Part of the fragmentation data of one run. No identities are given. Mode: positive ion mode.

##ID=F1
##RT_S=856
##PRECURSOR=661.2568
 m/z (Th)         I
===================
  457.095         2
  501.118        20
  502.121         6
  502.240         2
  515.127         2
  519.137         8
  520.129         3
  531.129         1
  625.240         9
  626.239         4
  626.308         3
  643.253        35
  644.259        15
  645.272         3
  661.264       100
$$$$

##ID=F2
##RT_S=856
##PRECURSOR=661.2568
 m/z (Th)         I
===================
  135.044         2
  501.119        21
  502.115         6
  515.144         3
  519.133         6
  520.134         3
  531.125         2
  533.146         2
  549.138         1
  625.246         9
  626.249         4
  643.250        35
  644.256        15
  645.264         4
  661.265       100
$$$$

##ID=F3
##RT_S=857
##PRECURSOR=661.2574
 m/z (Th)         I
===================
  315.081         1
  501.119        21
  502.122         8
  503.109         1
  515.132         2
  519.128        10
  520.129         3
  549.147         2
  625.248        10
  626.256         3
  643.255        35
  644.255        18
  645.264         3
  661.264       100
$$$$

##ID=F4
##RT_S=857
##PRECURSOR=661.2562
 m/z (Th)         I
===================
  501.117        19
  502.123         6
  503.126         2
  515.123         2
  519.133         9
  520.136         4
  531.124         2
  625.238         8
  626.246         3
  643.251        35
  644.257        12
  645.260         4
  661.265       100
$$$$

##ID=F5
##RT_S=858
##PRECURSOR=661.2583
 m/z (Th)         I
===================
  501.121        15
  502.122         5
  515.128         1
  519.128         8
  520.138         2
  531.119         2
  532.116         1
  625.245        10
  626.251         2
  643.255        30
  644.264        13
  645.259         4
  661.265       100
$$$$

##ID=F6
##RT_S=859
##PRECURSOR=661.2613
 m/z (Th)         I
===================
  153.123         2
  501.120        21
  502.126         9
  503.119         2
  519.129         8
  520.146         2
  531.145         3
  549.140         2
  625.246        11
  626.260         4
  643.256        35
  643.455         2
  644.255        16
  644.350         4
  644.425         2
  645.265         4
  661.264       100
$$$$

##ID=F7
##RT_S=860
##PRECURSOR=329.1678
 m/z (Th)         I
===================
   67.055         5
   69.071         8
   95.086        16
  109.101        32
  123.116         7
  187.040         6
  189.058        18
  201.055        11
  203.070        12
  207.068         9
  213.057        22
  215.071        17
  227.073        12
  227.099        13
  228.074         5
  229.092         6
  231.062        12
  232.068         5
  241.086        13
  245.082         9
  255.102        65
  256.106        11
  268.111         8
  269.115        11
  273.113         7
  283.172         5
  311.164       100
  312.169        20
$$$$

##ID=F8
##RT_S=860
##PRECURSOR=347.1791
 m/z (Th)         I
===================
   69.069        18
   81.070         5
  109.101         8
  189.056        13
  203.071         8
  207.061        23
  215.073         5
  219.056         8
  229.083        12
  230.089         6
  231.101         8
  233.080        13
  235.101         6
  241.087         6
  247.118         6
  255.102        24
  256.102         7
  269.108        13
  271.133        19
  273.114        10
  283.221         6
  289.141        19
  311.165       100
  312.169        27
  313.155         5
  313.198         6
  329.174        35
  330.183         7
$$$$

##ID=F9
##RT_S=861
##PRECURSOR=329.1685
 m/z (Th)         I
===================
   69.069        10
   95.086        23
  109.101        29
  187.043         4
  189.054        25
  201.055        13
  203.073        11
  207.066        14
  213.055        21
  215.069        20
  217.088         5
  227.073        17
  229.086         8
  231.066        18
  232.069         6
  233.083         4
  241.086        14
  245.082        11
  247.097         5
  255.102        52
  256.106         8
  268.113         6
  269.114        14
  270.117         4
  273.113        12
  283.170         6
  311.165       100
  312.168        24
$$$$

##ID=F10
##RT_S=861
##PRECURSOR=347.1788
 m/z (Th)         I
===================
   67.051         5
   69.070        12
  109.102        10
  181.051         7
  189.056        28
  203.068         6
  207.064        16
  208.078         5
  227.067         6
  227.097         7
  229.084         7
  231.101         7
  241.092         9
  245.075         8
  245.114         6
  247.097         8
  255.101        27
  269.119         8
  271.134        21
  273.110        12
  283.173         6
  284.168         5
  287.142         8
  289.144        10
  311.163       100
  312.169        21
  329.170        35
  330.180         7
$$$$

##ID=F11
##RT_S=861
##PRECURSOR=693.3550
 m/z (Th)         I
===================
  111.117         5
  207.064         9
  231.061         4
  273.114        20
  274.115         5
  289.142        22
  311.162        14
  312.166         4
  329.175       100
  330.180        23
  347.185        16
$$$$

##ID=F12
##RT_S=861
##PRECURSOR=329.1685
 m/z (Th)         I
===================
   67.054         5
   69.070        13
   95.087        21
  109.101        32
  187.073         6
  189.057        21
  201.055        10
  203.072        10
  207.064        16
  213.055        20
  215.073        12
  227.071        22
  229.085        13
  231.066        26
  232.066         8
  233.083         7
  241.087        12
  243.102         5
  245.082        13
  255.101        51
  256.106        10
  259.098         6
  269.117        10
  271.096         6
  273.112        13
  283.169         6
  311.164       100
  312.168        21
$$$$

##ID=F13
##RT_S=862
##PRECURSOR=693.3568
 m/z (Th)         I
===================
  109.102         5
  111.117         6
  207.067         7
  273.109        16
  289.144        23
  290.145         5
  311.166        14
  329.174       100
  330.178        22
  347.182        16
$$$$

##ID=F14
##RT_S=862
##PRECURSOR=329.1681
 m/z (Th)         I
===================
   67.054         8
   69.070        18
   83.013        11
   95.085        19
  109.101        29
  189.053        22
  199.113         7
  201.056         9
  203.073        12
  207.067        11
  213.056        20
  215.070        12
  227.069        22
  227.102        13
  229.086         9
  231.067        38
  232.071        10
  241.083        11
  245.081        19
  255.102        61
  256.107        10
  257.083         7
  269.118        11
  273.113         9
  283.172         9
  311.165       100
  312.166        22
  327.158        10
$$$$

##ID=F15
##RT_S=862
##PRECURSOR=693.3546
 m/z (Th)         I
===================
  111.118         8
  207.065         6
  273.114        16
  289.142        26
  290.144         6
  311.167        14
  329.174       100
  330.178        24
  347.182        14
$$$$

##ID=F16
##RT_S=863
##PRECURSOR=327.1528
 m/z (Th)         I
===================
   69.070        25
   83.012        36
   95.086        24
  109.102        17
  187.076         8
  189.057        13
  201.054         9
  203.070        12
  213.053        10
  215.070        12
  217.086         9
  227.072        36
  229.086        16
  231.066       100
  232.070        11
  241.086        19
  243.097        12
  245.082        43
  253.083        16
  255.102        43
  257.083        19
  259.097        11
  267.139        18
  271.096        23
  281.152         9
  309.149        15
  311.165        73
  312.166         8
$$$$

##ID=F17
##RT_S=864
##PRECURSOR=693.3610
 m/z (Th)         I
===================
  109.099         5
  207.067         9
  221.077         5
  273.114        20
  289.145        28
  311.166        12
  311.196         9
  329.174       100
  330.180        21
  347.183        14
  348.183         4
$$$$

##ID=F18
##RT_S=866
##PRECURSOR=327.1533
 m/z (Th)         I
===================
   69.070        26
   83.013        43
   95.087        21
  109.102        25
  189.055         9
  203.072        15
  207.067         8
  213.054        13
  217.088         8
  227.071        46
  229.084        14
  231.065       100
  232.070        17
  233.077         8
  241.090        24
  243.063         9
  243.101        18
  244.071        13
  245.080        49
  253.085        21
  255.102        39
  257.082        24
  259.098        10
  267.136        17
  271.095        31
  281.156        11
  309.149        20
  311.164        64
$$$$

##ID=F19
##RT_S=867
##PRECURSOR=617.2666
 m/z (Th)         I
===================
  429.083        11
  431.126        13
  432.110        14
  449.320        11
  475.148       100
  476.150        44
  477.142        19
  477.197        11
  487.152        17
  490.102        13
  505.160        22
  599.263        68
  600.262        37
  601.261        17
  603.398        11
$$$$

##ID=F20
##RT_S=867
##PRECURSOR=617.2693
 m/z (Th)         I
===================
  251.196         2
  329.184         1
  429.091         2
  431.104         4
  432.120         2
  446.113         3
  468.467         1
  475.138        34
  476.144        11
  477.139         3
  487.134         3
  488.155         2
  489.147         7
  489.214         1
  505.141         6
  511.690         1
  517.202         2
  531.195         2
  599.268        20
  600.265         7
  600.350         5
  600.461         3
  601.296         3
  615.279         2
  617.277       100
$$$$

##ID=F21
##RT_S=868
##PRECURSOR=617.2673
 m/z (Th)         I
===================
  432.105         1
  475.140        31
  476.143        12
  477.148         2
  489.154         5
  505.147         5
  506.159         2
  517.185         1
  599.260        17
  600.261        10
  601.297         2
  617.274       100
$$$$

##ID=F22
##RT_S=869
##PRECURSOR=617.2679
 m/z (Th)         I
===================
  475.138        33
  476.144        12
  477.151         2
  487.151         3
  489.154         5
  505.151         5
  517.189         2
  531.203         2
  543.199         2
  599.263        18
  600.273        10
  601.269         3
  617.276       100
$$$$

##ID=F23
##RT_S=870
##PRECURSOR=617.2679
 m/z (Th)         I
===================
  475.142        28
  475.290         1
  476.144         8
  477.149         2
  489.148         4
  490.160         1
  505.157         4
  506.153         2
  517.198         1
  599.266        13
  600.269         6
  601.271         2
  617.276       100
$$$$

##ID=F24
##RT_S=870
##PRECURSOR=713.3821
 m/z (Th)         I
===================
  109.101        10
  123.118         9
  127.111        16
  189.055        10
  207.066        81
  221.082        18
  247.094        11
  273.116         8
  287.129         8
  311.163        10
  313.179        56
  314.193        11
  319.190         9
  329.176       100
  330.176        24
  331.194        59
  331.238        26
  332.187         9
  347.186        60
  347.247        17
  348.192         9
  659.362        19
  660.371        12
  677.369        27
  678.376        16
  679.376        10
  695.374        12
  696.377        12
$$$$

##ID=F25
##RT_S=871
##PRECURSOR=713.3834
 m/z (Th)         I
===================
  109.099         6
  127.111        13
  189.058         8
  207.064        57
  219.065         9
  221.083        16
  235.099         6
  247.092        14
  249.111        10
  261.106         7
  287.125         7
  291.115         6
  313.177        60
  314.180        14
  319.192         7
  329.174       100
  330.178        25
  331.188        47
  331.263         6
  332.190        14
  347.185        73
  348.189        14
  659.358        17
  660.357         9
  677.366        35
  678.361        10
  695.372        11
  696.375         6
$$$$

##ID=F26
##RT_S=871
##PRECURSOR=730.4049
 m/z (Th)         I
===================
   99.079         8
  127.111        12
  207.067        39
  221.078        13
  235.139         6
  248.102         6
  301.249         7
  313.181        51
  314.238         6
  319.198        12
  329.175       100
  330.182        21
  331.182        29
  332.214        11
  347.191        72
  347.291         6
  348.192        21
  501.289         7
  659.358        24
  660.376         7
  661.376         6
  677.361        31
  677.497         7
  678.362        23
  678.452        12
  695.389        20
  695.523         6
  696.396        16
$$$$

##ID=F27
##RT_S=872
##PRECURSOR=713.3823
 m/z (Th)         I
===================
  109.102         7
  127.112        13
  207.066        53
  208.065         6
  219.075         5
  221.084        12
  247.101         7
  257.113         5
  273.109         7
  285.187         6
  311.170         5
  313.181        56
  314.186        11
  319.195        11
  320.188         5
  329.174       100
  330.184        25
  331.193        43
  332.198        10
  347.186        69
  348.192        21
  659.353        18
  660.335         6
  677.365        27
  678.371        12
  695.374        11
  695.460         6
  696.406         5
$$$$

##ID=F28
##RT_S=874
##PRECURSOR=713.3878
 m/z (Th)         I
===================
  127.117        11
  189.052         7
  207.067        49
  208.071         9
  221.087         8
  247.095         7
  249.112         8
  273.114        11
  287.122        10
  287.157         6
  291.129         7
  311.171         7
  313.180        50
  314.189        16
  319.188         7
  329.175       100
  330.181        17
  331.189        31
  332.195         9
  347.183        63
  348.188        17
  659.361        11
  660.360         6
  677.376        18
  678.393        10
  695.391         8
  695.450         6
  696.374         6
$$$$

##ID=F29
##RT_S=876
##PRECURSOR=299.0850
 m/z (Th)         I
===================
   95.082        24
  185.095        25
  244.214        22
  256.077        28
  256.133        23
  284.069       100
$$$$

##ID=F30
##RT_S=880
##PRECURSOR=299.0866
 m/z (Th)         I
===================
   69.062        17
   81.027        14
  167.031        16
  201.127        18
  256.074        81
  257.034        18
  257.070        19
  284.069       100
  285.069        20
  285.091        18
$$$$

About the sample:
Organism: Eremophila subteretifolia
MS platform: micrOTOF-Q II
Run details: phylogenetic clade: h14; material: leaf extract; setting: southwestern temperate
Dataset: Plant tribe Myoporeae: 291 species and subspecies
